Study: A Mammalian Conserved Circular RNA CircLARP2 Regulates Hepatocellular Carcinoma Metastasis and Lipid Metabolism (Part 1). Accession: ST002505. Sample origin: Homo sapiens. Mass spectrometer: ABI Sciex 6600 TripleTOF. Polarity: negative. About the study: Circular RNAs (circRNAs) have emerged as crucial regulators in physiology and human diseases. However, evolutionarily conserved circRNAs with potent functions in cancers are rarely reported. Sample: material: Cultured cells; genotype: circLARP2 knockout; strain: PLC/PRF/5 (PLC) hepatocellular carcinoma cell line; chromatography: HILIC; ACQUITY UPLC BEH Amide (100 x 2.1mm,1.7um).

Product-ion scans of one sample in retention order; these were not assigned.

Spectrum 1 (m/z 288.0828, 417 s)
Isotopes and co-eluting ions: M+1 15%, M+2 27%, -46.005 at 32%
large (> 40 %): [61.989 88.041 110.075 113.033 132.033 137.040 154.063]
medium (10–40 %): [71.011 93.045 110.023 115.004 124.031 133.012 137.028 155.044 168.023 182.037 223.024]

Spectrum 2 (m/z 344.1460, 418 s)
large (> 40 %): [59.010 128.026 130.037 146.049 154.058 154.068 185.051 212.066 256.119]

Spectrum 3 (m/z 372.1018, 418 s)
large (> 40 %): [75.010 114.021 154.061 195.045 211.038]
medium (10–40 %): [129.017 131.036 167.083 177.039 228.053 256.137]

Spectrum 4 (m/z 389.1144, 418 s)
large (> 40 %): [59.014 78.955 86.022 88.037 96.003 100.041 101.021 119.032 146.044 154.059 160.059 195.051 225.092 329.088]

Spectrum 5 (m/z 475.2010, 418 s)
large (> 40 %): [59.013 100.038 101.024 119.038 307.115 415.133 475.208]
medium (10–40 %): [89.021 104.033 210.118 225.100 294.905 317.968 329.083 333.952 375.026 416.150]

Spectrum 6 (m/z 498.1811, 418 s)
large (> 40 %): [154.061 225.092 321.130]
medium (10–40 %): [100.040 119.028 160.064 176.042 252.027 276.975 282.021 307.101 343.106]

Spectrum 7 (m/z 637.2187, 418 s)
large (> 40 %): [307.113]
medium (10–40 %): [119.034]
small (≤ 10 %): [86.021 100.040 101.020 154.063 160.055 321.133 375.028 375.077]

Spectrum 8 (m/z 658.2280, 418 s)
large (> 40 %): [113.022 154.064 161.052 307.111]
medium (10–40 %): [119.031 308.114 637.222]

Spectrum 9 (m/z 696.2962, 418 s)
large (> 40 %): [475.199 696.301]
medium (10–40 %): [114.018 254.113 476.219 664.106]
small (≤ 10 %): [119.031 154.063 154.073 161.052 307.106 540.043 574.116 636.080]

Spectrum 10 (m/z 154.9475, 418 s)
large (> 40 %): [59.015]
medium (10–40 %): [93.049 94.045]
small (≤ 10 %): [66.036 67.029 68.033 73.000 76.970 80.039 81.036 81.050 82.054 109.043 111.074]

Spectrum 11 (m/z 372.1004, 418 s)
large (> 40 %): [154.059]
medium (10–40 %): [195.041 195.053]
small (≤ 10 %): [59.011 78.964 87.010 96.009 114.022 137.038 170.998 184.066 211.040 257.166 328.240]

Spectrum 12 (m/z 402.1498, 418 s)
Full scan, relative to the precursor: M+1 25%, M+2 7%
large (> 40 %): [225.100]
medium (10–40 %): [110.074 154.063]
small (≤ 10 %): [59.015 74.025 88.041 100.040 129.015 131.042 145.105 163.097 176.036 181.109 195.053 207.092 247.082 372.214 372.231]

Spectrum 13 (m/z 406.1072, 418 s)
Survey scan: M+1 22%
large (> 40 %): [154.064 225.109 321.128]
medium (10–40 %): [59.016 61.985 100.040 101.019 110.069 119.032 134.045 142.046 160.050 220.073 225.081]

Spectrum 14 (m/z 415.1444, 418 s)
large (> 40 %): [78.958 119.032 154.052 225.088 321.128 333.056 415.142]

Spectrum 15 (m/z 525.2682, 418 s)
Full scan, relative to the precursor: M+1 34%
large (> 40 %): [525.262]
medium (10–40 %): [119.032 154.061 195.047 211.115 307.106 329.083 451.261 495.252 507.244]
small (≤ 10 %): [100.038 101.024 155.046 225.092]

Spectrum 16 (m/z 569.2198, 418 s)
large (> 40 %): [225.098 525.272]
medium (10–40 %): [154.058 160.069 195.043 238.986 239.114 307.101 321.125 495.239 495.261 525.285]

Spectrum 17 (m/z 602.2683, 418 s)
large (> 40 %): [225.100 381.168 602.276]
medium (10–40 %): [100.037 101.024 183.076 220.081 307.120 321.130 337.187 460.100 569.244 572.255]

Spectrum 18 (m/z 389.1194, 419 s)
large (> 40 %): [59.014 74.025 101.027 102.055 119.035 128.036 139.047 141.061 167.048 329.096]
medium (10–40 %): [73.039 78.960 82.027 84.045 86.021 100.038 113.078 115.086 151.052 182.045 185.051 193.086 207.040]

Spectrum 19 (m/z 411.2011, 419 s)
large (> 40 %): [78.961 100.038 116.036 119.040 132.053 134.040 145.095 154.063 162.980 176.043 193.072 221.140 227.065 235.090 238.154 263.065 265.088 295.182 307.088 307.115 329.101 366.985 381.173]

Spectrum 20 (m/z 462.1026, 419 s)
large (> 40 %): [145.063 242.080 342.149]
medium (10–40 %): [78.956 113.037 127.050 193.062 300.043 307.113 342.115 462.104]
small (≤ 10 %): [96.008 98.027 114.039 119.035 128.034 132.025 153.056 170.086 176.042 179.039 182.077 196.073 198.085 224.073 225.050 241.001 241.019 242.058 269.074 282.004 307.098 329.098 341.069 381.195 418.170]

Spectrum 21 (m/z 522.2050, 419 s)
large (> 40 %): [145.063 300.047 358.124 522.201]
medium (10–40 %): [113.031 154.057 242.071 295.994 342.139 342.162 367.055 406.243 478.187]

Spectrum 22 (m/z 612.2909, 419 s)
large (> 40 %): [612.290]
medium (10–40 %): [436.994]
small (≤ 10 %): [101.038 264.795 282.061 358.124 492.186 594.272]

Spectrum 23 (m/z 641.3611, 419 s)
large (> 40 %): [95.975 225.098 611.355 612.168 612.255 612.370]

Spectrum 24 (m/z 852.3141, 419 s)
large (> 40 %): [307.115]
medium (10–40 %): [425.124 425.141 443.131 641.371 852.301 852.326]
small (≤ 10 %): [281.087 308.104 341.105 641.318]

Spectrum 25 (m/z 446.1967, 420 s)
large (> 40 %): [130.087 154.064 168.031 247.088 302.000 354.180 386.157 416.176]

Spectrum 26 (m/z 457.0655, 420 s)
large (> 40 %): [118.050 145.063 154.061 280.009]
medium (10–40 %): [96.967 115.037 313.029 313.151 351.009 369.989 375.028 395.259 398.203 413.171 428.212]

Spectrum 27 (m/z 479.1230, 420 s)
large (> 40 %): [145.059 458.234]
medium (10–40 %): [114.058 115.055 119.034 154.059 171.002 185.054 197.091 227.968 239.149 242.146 269.157 280.016 283.133 302.008 312.194 313.151 323.075 354.207 410.183 421.150 428.227 440.222 458.258 459.233]

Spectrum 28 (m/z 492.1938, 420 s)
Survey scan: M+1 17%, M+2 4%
large (> 40 %): [211.040 228.065 328.125 372.147 448.168 492.198]
medium (10–40 %): [255.063 272.086]
small (≤ 10 %): [74.030 113.037 131.045 141.061 167.045 171.046 175.074 184.068 196.071 209.107 210.083 212.027 212.039 245.091 253.092 271.097 285.118 289.113 298.099 311.103 329.096 329.124 342.139 353.115 358.137 402.152 474.189 475.171]

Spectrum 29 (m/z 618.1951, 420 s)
large (> 40 %): [211.038 228.057 272.079 328.128 372.147 492.179]
medium (10–40 %): [72.992 131.045 188.068 212.035 245.089 261.136 271.099 272.098 281.075 311.105 341.108 355.114 358.126 372.130 383.098 430.139 448.156 475.150 493.190 561.087]

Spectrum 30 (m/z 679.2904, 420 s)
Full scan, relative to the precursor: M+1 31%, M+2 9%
large (> 40 %): [679.295]
medium (10–40 %): [635.265]
small (≤ 10 %): [328.115 372.130 492.173 534.227 547.234 555.996 556.019 578.217 591.237 591.258 636.247 636.268 649.270 661.262 661.295 677.143]

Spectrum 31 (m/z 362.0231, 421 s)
large (> 40 %): [78.958 118.053 152.989 160.954 192.984 280.021]

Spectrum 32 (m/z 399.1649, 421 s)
large (> 40 %): [72.994 78.956 96.004 167.081 176.038 181.113 187.084 225.094 280.031]

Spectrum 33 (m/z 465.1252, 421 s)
large (> 40 %): [154.063 214.086 221.071 244.100 405.094]
medium (10–40 %): [42.001 101.022 135.034 170.998 179.062 378.151 383.112 403.935 421.049]

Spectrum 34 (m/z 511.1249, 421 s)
large (> 40 %): [74.023 113.027 272.070 304.043]

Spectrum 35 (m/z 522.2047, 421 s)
large (> 40 %): [179.045 214.043 331.100 358.126 384.164 478.166 492.195 522.198]

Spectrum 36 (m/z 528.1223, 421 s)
large (> 40 %): [154.058 258.041 269.077 280.021 413.254 468.104]
medium (10–40 %): [225.092 258.025 305.777 307.120 317.983 386.216 446.073 498.249 522.169]

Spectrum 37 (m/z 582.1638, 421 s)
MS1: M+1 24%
large (> 40 %): [179.054 281.080 341.110 383.112]
medium (10–40 %): [119.034 221.060 385.123 425.127 443.149]
small (≤ 10 %): [89.023 101.020 101.030 161.041 180.062 251.078 280.214 282.078 283.091 342.110 343.119 384.111 384.982 427.120 445.124 495.987 580.135 580.175 580.196 580.216 580.243]

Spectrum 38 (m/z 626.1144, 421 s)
large (> 40 %): [80.917 179.054 281.083 341.103 383.123 425.144 626.108]
medium (10–40 %): [281.068 380.052 385.109 424.982 427.134 463.047 580.155]

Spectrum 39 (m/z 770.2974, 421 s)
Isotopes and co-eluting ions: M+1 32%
large (> 40 %): [225.100]
small (≤ 10 %): [281.090 341.108 651.069]

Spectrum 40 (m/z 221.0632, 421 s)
large (> 40 %): [78.959 87.012 93.040]
